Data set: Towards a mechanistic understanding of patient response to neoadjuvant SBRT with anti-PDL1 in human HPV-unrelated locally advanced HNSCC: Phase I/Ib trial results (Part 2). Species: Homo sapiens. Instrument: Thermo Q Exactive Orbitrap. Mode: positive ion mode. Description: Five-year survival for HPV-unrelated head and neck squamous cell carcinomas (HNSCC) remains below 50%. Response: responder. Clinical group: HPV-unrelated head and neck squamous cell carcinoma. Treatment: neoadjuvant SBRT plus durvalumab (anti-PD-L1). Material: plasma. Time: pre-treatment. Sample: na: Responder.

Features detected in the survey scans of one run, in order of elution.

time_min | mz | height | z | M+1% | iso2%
1.78 | 275.070 | 1.4e5 | - | - | -
1.78 | 261.026 | 1.3e5 | - | - | -
1.78 | 295.050 | 1.2e5 | - | - | -
1.79 | 595.348 | 4.2e5 | - | - | -
1.79 | 593.332 | 4.1e5 | - | - | -
1.79 | 211.115 | 3.4e5 | - | - | -
1.79 | 171.138 | 3.1e5 | - | - | -
1.79 | 185.165 | 2.8e5 | - | - | -
1.79 | 591.317 | 2.6e5 | - | - | -
1.79 | 245.149 | 2.4e5 | - | - | -
1.79 | 188.128 | 2.2e5 | - | - | -
1.79 | 343.079 | 1.8e5 | - | - | -
1.79 | 85.078 | 1.7e5 | - | - | -
1.79 | 959.384 | 1.7e5 | - | - | -
1.79 | 249.070 | 1.5e5 | - | - | -
1.79 | 298.001 | 1.5e5 | - | - | -
1.79 | 95.085 | 1.0e5 | - | - | -
1.79 | 151.075 | 1.0e5 | - | - | -
1.79 | 174.185 | 1.8e5 | - | - | -
1.79 | 213.142 | 1.4e5 | - | - | -
1.80 | 257.149 | 5.2e5 | - | - | -
1.80 | 342.248 | 3.6e5 | - | - | -
1.80 | 281.195 | 3.3e5 | - | - | -
1.80 | 225.088 | 2.2e5 | - | - | -
1.80 | 167.070 | 1.8e5 | - | - | -
1.80 | 330.227 | 1.2e5 | - | - | -
1.80 | 169.977 | 9.5e4 | - | - | -
1.80 | 165.983 | 8.1e4 | - | - | -
1.80 | 386.274 | 3.2e5 | - | - | -
1.80 | 257.167 | 1.9e5 | - | - | -
1.80 | 301.118 | 1.8e5 | - | - | -
1.80 | 325.221 | 1.1e5 | - | - | -
1.80 | 132.957 | 9.9e4 | - | - | -
1.81 | 430.300 | 2.8e5 | - | - | -
1.81 | 319.128 | 2.4e5 | - | - | -
1.81 | 172.975 | 2.3e5 | - | - | -
1.81 | 211.144 | 2.0e5 | - | - | -
1.81 | 88.076 | 1.3e5 | - | - | -
1.81 | 108.023 | 1.2e5 | - | - | -
1.81 | 209.078 | 1.1e5 | - | - | -
1.81 | 161.096 | 1.0e5 | - | - | -
1.81 | 79.498 | 7.0e4 | - | - | -
1.81 | 102.034 | 3.8e5 | - | - | -
1.81 | 132.035 | 3.0e5 | - | - | -
1.81 | 204.123 | 2.6e5 | - | - | -
1.81 | 110.522 | 2.5e5 | - | - | -
1.81 | 201.112 | 2.5e5 | - | - | -
1.81 | 239.091 | 2.2e5 | - | - | -
1.81 | 474.326 | 2.0e5 | - | - | -
1.81 | 518.353 | 1.9e5 | - | - | -
1.81 | 207.101 | 1.6e5 | - | - | -
1.81 | 98.013 | 1.6e5 | - | - | -
1.81 | 69.045 | 1.6e5 | - | - | -
1.81 | 227.175 | 1.5e5 | - | - | -
1.81 | 241.104 | 1.4e5 | - | - | -
1.81 | 130.522 | 1.4e5 | - | - | -
1.81 | 300.216 | 1.4e5 | - | - | -
1.81 | 93.037 | 1.4e5 | - | - | -
1.81 | 133.033 | 1.3e5 | - | - | -
1.81 | 142.991 | 1.2e5 | - | - | -
1.81 | 199.988 | 1.1e5 | - | - | -
1.81 | 195.102 | 1.1e5 | - | - | -
1.81 | 143.959 | 1.1e5 | - | - | -
1.81 | 349.007 | 9.3e4 | - | - | -
1.81 | 237.020 | 9.1e4 | - | - | -
1.81 | 125.529 | 8.8e4 | - | - | -
1.81 | 333.913 | 8.4e4 | - | - | -
1.81 | 257.138 | 8.2e4 | - | - | -
1.81 | 184.133 | 8.0e4 | - | - | -
1.81 | 166.991 | 7.7e4 | - | - | -
1.81 | 122.547 | 7.3e4 | - | - | -
1.81 | 73.065 | 6.7e4 | - | - | -
1.81 | 168.999 | 6.7e4 | - | - | -
1.81 | 130.008 | 6.5e4 | - | - | -
1.81 | 118.527 | 6.3e4 | - | - | -
1.81 | 97.065 | 6.2e4 | - | - | -
1.81 | 252.071 | 6.0e4 | - | - | -
1.81 | 100.957 | 5.4e4 | - | - | -
1.82 | 134.060 | 4.6e5 | - | - | -
1.82 | 194.115 | 4.1e5 | - | - | -
1.82 | 155.118 | 4.0e5 | - | - | -
1.82 | 198.017 | 3.9e5 | - | - | -
1.82 | 91.504 | 3.0e5 | - | - | -
1.82 | 228.007 | 3.0e5 | - | - | -
1.82 | 124.087 | 2.8e5 | - | - | -
1.82 | 172.956 | 2.7e5 | - | - | -
1.82 | 89.507 | 2.7e5 | - | - | -
1.82 | 181.988 | 2.3e5 | - | - | -
1.82 | 176.952 | 2.2e5 | - | - | -
1.82 | 190.979 | 2.1e5 | - | - | -
1.82 | 178.991 | 2.0e5 | - | - | -
1.82 | 109.101 | 1.8e5 | - | - | -
1.82 | 240.180 | 1.8e5 | - | - | -
1.82 | 124.956 | 1.7e5 | - | - | -
1.82 | 88.112 | 1.6e5 | - | - | -
1.82 | 139.018 | 1.5e5 | - | - | -
1.82 | 224.011 | 1.4e5 | - | - | -
1.82 | 125.972 | 1.0e5 | - | - | -
1.82 | 334.911 | 9.6e4 | - | - | -
1.82 | 113.071 | 9.5e4 | - | - | -
1.82 | 184.018 | 9.5e4 | - | - | -
1.82 | 178.949 | 9.1e4 | - | - | -
1.82 | 171.034 | 9.0e4 | - | - | -
1.82 | 119.085 | 8.2e4 | - | - | -
1.82 | 202.144 | 7.4e4 | - | - | -
1.82 | 100.967 | 6.8e4 | - | - | -
1.82 | 180.159 | 6.4e4 | - | - | -
1.82 | 81.520 | 6.2e4 | - | - | -
1.82 | 201.976 | 5.3e4 | - | - | -
1.83 | 174.957 | 4.8e5 | - | - | -
1.83 | 155.107 | 3.9e5 | - | - | -
1.83 | 217.979 | 3.6e5 | - | - | -
1.83 | 218.978 | 3.5e5 | - | - | -
1.83 | 186.221 | 3.5e5 | - | - | -
1.83 | 153.993 | 3.2e5 | - | - | -
1.83 | 659.834 | 3.2e5 | - | - | -
1.83 | 207.017 | 3.1e5 | - | - | -
1.83 | 196.017 | 3.0e5 | - | - | -
1.83 | 273.169 | 2.9e5 | - | - | -
1.83 | 270.040 | 2.8e5 | - | - | -
1.83 | 200.012 | 2.5e5 | - | - | -
1.83 | 143.981 | 2.2e5 | - | - | -
1.83 | 269.042 | 2.0e5 | - | - | -
1.83 | 167.013 | 1.7e5 | - | - | -
1.83 | 173.117 | 1.6e5 | - | - | -
1.83 | 182.022 | 1.6e5 | - | - | -
1.83 | 98.961 | 1.5e5 | - | - | -
1.83 | 116.524 | 1.5e5 | - | - | -
1.83 | 182.012 | 1.5e5 | - | - | -
1.83 | 219.976 | 1.3e5 | - | - | -
1.83 | 152.995 | 1.3e5 | - | - | -
1.83 | 422.285 | 1.2e5 | - | - | -
1.83 | 192.976 | 1.2e5 | - | - | -
1.83 | 188.978 | 1.2e5 | - | - | -
1.83 | 546.354 | 1.1e5 | - | - | -
1.83 | 99.959 | 1.1e5 | - | - | -
1.83 | 299.148 | 9.9e4 | - | - | -
1.83 | 123.040 | 9.5e4 | - | - | -
1.83 | 151.035 | 8.9e4 | - | - | -
1.83 | 165.091 | 8.5e4 | - | - | -
1.83 | 102.055 | 8.3e4 | - | - | -
1.83 | 149.988 | 8.2e4 | - | - | -
1.83 | 290.978 | 7.4e4 | - | - | -
1.83 | 313.162 | 7.4e4 | - | - | -
1.83 | 119.089 | 7.4e4 | - | - | -
1.83 | 192.022 | 7.3e4 | - | - | -
1.83 | 117.091 | 7.2e4 | - | - | -
1.83 | 224.988 | 6.7e4 | - | - | -
1.83 | 271.038 | 6.4e4 | - | - | -
1.83 | 195.138 | 5.7e4 | - | - | -
1.83 | 166.999 | 5.6e4 | - | - | -
1.83 | 162.984 | 5.6e4 | - | - | -
1.83 | 104.070 | 5.1e4 | - | - | -
1.83 | 116.107 | 5.0e4 | - | - | -
1.83 | 137.096 | 4.2e5 | - | - | -
1.83 | 271.164 | 3.5e5 | - | - | -
1.83 | 112.520 | 3.4e5 | - | - | -
1.83 | 464.191 | 2.4e5 | - | - | -
1.83 | 213.983 | 2.0e5 | - | - | -
1.83 | 138.995 | 2.0e5 | - | - | -
1.83 | 109.022 | 1.9e5 | - | - | -
1.83 | 133.530 | 1.6e5 | - | - | -
1.83 | 267.042 | 1.1e5 | - | - | -
1.83 | 140.951 | 1.0e5 | - | - | -
1.83 | 125.071 | 7.8e4 | - | - | -
1.83 | 164.136 | 7.7e4 | - | - | -
1.83 | 130.533 | 7.1e4 | - | - | -
1.84 | 302.232 | 2.3e5 | - | - | -
1.84 | 200.070 | 1.6e5 | - | - | -
1.84 | 259.117 | 1.0e5 | - | - | -
1.84 | 411.201 | 7.0e4 | - | - | -
1.84 | 299.110 | 6.5e4 | - | - | -
1.84 | 85.065 | 2.2e5 | - | - | -
1.84 | 193.122 | 2.2e5 | - | - | -
1.84 | 356.264 | 1.8e5 | - | - | -
1.84 | 488.342 | 1.8e5 | - | - | -
1.84 | 251.185 | 1.7e5 | - | - | -
1.84 | 358.258 | 1.6e5 | - | - | -
1.84 | 444.316 | 1.5e5 | - | - | -
1.84 | 400.289 | 1.5e5 | - | - | -
1.84 | 327.086 | 1.4e5 | - | - | -
1.84 | 424.079 | 1.3e5 | - | - | -
1.84 | 587.813 | 1.1e5 | - | - | -
1.84 | 214.143 | 9.9e4 | - | - | -
1.84 | 125.096 | 9.1e4 | - | - | -
1.84 | 576.394 | 8.4e4 | - | - | -
1.84 | 122.096 | 7.9e4 | - | - | -
1.84 | 532.369 | 7.8e4 | - | - | -
1.84 | 211.132 | 7.4e4 | - | - | -
1.84 | 287.056 | 7.2e4 | - | - | -
1.84 | 136.112 | 7.1e4 | - | - | -
1.84 | 190.050 | 6.7e4 | - | - | -
1.84 | 123.055 | 6.2e4 | - | - | -
1.84 | 235.169 | 5.5e4 | - | - | -
1.85 | 137.132 | 3.7e5 | - | - | -
1.85 | 166.045 | 3.1e5 | - | - | -
1.85 | 169.122 | 2.7e5 | - | - | -
1.85 | 557.165 | 2.4e5 | 1 | 44 | 82
1.85 | 286.035 | 2.0e5 | - | - | -
1.85 | 274.183 | 1.7e5 | - | - | -
